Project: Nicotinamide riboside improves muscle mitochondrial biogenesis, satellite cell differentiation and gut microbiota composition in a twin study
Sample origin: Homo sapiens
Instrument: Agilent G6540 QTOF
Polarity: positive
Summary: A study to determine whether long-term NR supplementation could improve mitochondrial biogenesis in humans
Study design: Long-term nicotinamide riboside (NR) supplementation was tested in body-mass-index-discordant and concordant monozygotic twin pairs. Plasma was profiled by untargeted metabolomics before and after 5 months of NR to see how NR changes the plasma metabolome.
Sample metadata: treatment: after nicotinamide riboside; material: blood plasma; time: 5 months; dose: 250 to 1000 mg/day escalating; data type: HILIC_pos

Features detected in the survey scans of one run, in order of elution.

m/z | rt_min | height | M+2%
77.072 | 4.78 | 4.6e2 | -
839.339 | 4.78 | 4.1e2 | -
941.316 | 4.78 | 4.1e2 | -
1586.691 | 4.79 | 2.3e3 | 16
1212.764 | 4.79 | 1.3e3 | -
443.332 | 4.79 | 1.3e3 | -
1008.802 | 4.79 | 1.3e3 | -
839.839 | 4.79 | 9.5e2 | -
288.289 | 4.79 | 7.2e2 | -
1247.261 | 4.79 | 5.6e2 | -
1077.294 | 4.79 | 4.8e2 | -
704.865 | 4.79 | 4.2e2 | -
1248.761 | 4.79 | 4.0e2 | -
940.815 | 4.80 | 1.2e3 | -
1348.738 | 4.80 | 1.2e3 | -
355.282 | 4.80 | 1.0e3 | -
1145.283 | 4.80 | 8.9e2 | -
1009.308 | 4.80 | 6.6e2 | -
1349.239 | 4.80 | 6.1e2 | -
907.320 | 4.80 | 5.9e2 | -
261.129 | 4.80 | 5.1e2 | -
1383.239 | 4.80 | 5.0e2 | -
1417.224 | 4.80 | 4.8e2 | -
1280.749 | 4.81 | 1.2e3 | -
380.336 | 4.81 | 5.7e2 | -
1168.735 | 4.81 | 5.2e2 | -
341.264 | 4.81 | 5.1e2 | -
1145.778 | 4.81 | 3.9e2 | -
195.185 | 4.82 | 4.5e2 | -
1152.773 | 4.82 | 4.4e2 | -
540.888 | 4.83 | 9.4e2 | -
559.517 | 4.83 | 5.5e2 | -
1445.702 | 4.83 | 3.8e2 | -
608.876 | 4.84 | 1.3e3 | -
703.864 | 4.84 | 8.7e2 | -
1100.754 | 4.84 | 6.3e2 | -
109.076 | 4.84 | 5.1e2 | -
1440.693 | 4.84 | 5.0e2 | -
311.256 | 4.84 | 3.9e2 | -
103.956 | 4.85 | 1.8e3 | -
828.806 | 4.85 | 9.7e2 | -
692.829 | 4.85 | 8.4e2 | -
1236.734 | 4.85 | 6.6e2 | -
1016.796 | 4.85 | 6.1e2 | -
123.055 | 4.85 | 5.3e2 | -
1288.757 | 4.85 | 4.4e2 | -
1170.738 | 4.85 | 4.2e2 | -
1102.760 | 4.85 | 4.0e2 | -
1372.703 | 4.85 | 3.9e2 | -
132.102 | 4.86 | 1.4e3 | -
896.795 | 4.86 | 1.1e3 | -
1032.767 | 4.86 | 7.1e2 | -
948.808 | 4.86 | 6.4e2 | -
1168.748 | 4.86 | 5.7e2 | -
1084.782 | 4.86 | 5.0e2 | -
111.091 | 4.86 | 4.9e2 | -
1304.714 | 4.86 | 4.8e2 | -
317.192 | 4.86 | 4.3e2 | -
199.129 | 4.86 | 4.1e2 | -
168.122 | 4.86 | 4.0e2 | -
624.846 | 4.87 | 9.9e2 | -
760.819 | 4.87 | 8.7e2 | -
964.776 | 4.87 | 7.4e2 | -
127.087 | 4.87 | 4.2e2 | -
395.354 | 4.88 | 8.4e2 | -
226.159 | 4.88 | 6.3e2 | -
744.846 | 4.88 | 6.0e2 | -
469.392 | 4.88 | 5.4e2 | -
262.009 | 4.88 | 3.9e2 | -
194.022 | 4.89 | 2.2e3 | -
329.996 | 4.89 | 1.9e3 | -
133.032 | 4.89 | 1.8e3 | -
570.455 | 4.89 | 1.3e3 | -
397.984 | 4.89 | 1.1e3 | -
533.956 | 4.89 | 1.1e3 | -
601.944 | 4.89 | 1.0e3 | -
465.972 | 4.89 | 1.0e3 | -
669.932 | 4.89 | 8.9e2 | -
941.878 | 4.89 | 7.5e2 | -
377.326 | 4.89 | 7.0e2 | -
805.904 | 4.89 | 6.8e2 | -
873.891 | 4.89 | 5.0e2 | -
378.321 | 4.89 | 4.8e2 | -
1009.864 | 4.89 | 4.7e2 | -
363.312 | 4.89 | 4.5e2 | -
204.122 | 4.89 | 3.9e2 | -
104.053 | 4.90 | 1.2e3 | -
160.096 | 4.90 | 1.1e3 | -
138.055 | 4.90 | 6.4e2 | -
212.143 | 4.90 | 5.9e2 | -
628.498 | 4.90 | 5.0e2 | -
256.174 | 4.90 | 4.8e2 | -
644.495 | 4.90 | 4.0e2 | -
173.079 | 4.91 | 1.6e3 | -
614.481 | 4.91 | 9.5e2 | -
266.223 | 4.91 | 6.2e2 | -
685.434 | 4.91 | 4.2e2 | -
242.160 | 4.91 | 4.2e2 | -
490.869 | 4.91 | 4.0e2 | -
146.980 | 4.92 | 2.4e3 | -
